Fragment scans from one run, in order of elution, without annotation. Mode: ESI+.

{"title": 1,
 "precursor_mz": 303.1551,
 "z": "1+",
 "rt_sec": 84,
 "peakList": [[303.158, 1000], [208.097, 104], [227.139, 72], [286.094, 52], [285.148, 51], [268.086, 51], [152.071, 49], [245.114, 46], [172.085, 45], [183.078, 42], [95.049, 42], [238.096, 41], [257.152, 40], [256.106, 39], [212.116, 37], [180.102, 35], [240.087, 35], [163.076, 35]]}

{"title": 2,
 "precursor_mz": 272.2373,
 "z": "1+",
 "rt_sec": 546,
 "peakList": [[272.238, 1000], [104.071, 107], [85.101, 6]]}

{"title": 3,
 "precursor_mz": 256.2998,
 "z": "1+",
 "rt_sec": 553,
 "peakList": [[256.300, 1000], [144.175, 136]]}

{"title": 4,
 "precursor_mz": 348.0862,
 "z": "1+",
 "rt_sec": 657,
 "peakList": [[348.087, 1000], [151.097, 37], [307.210, 37], [252.147, 34], [330.220, 31], [89.060, 27], [303.230, 25], [234.136, 21], [333.062, 20], [95.086, 17], [111.117, 16], [97.101, 16], [83.049, 15], [121.101, 14], [125.133, 14], [137.096, 14], [109.101, 14], [107.086, 13]]}

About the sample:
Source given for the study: environmental samples
Acquired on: Q Exactive
Study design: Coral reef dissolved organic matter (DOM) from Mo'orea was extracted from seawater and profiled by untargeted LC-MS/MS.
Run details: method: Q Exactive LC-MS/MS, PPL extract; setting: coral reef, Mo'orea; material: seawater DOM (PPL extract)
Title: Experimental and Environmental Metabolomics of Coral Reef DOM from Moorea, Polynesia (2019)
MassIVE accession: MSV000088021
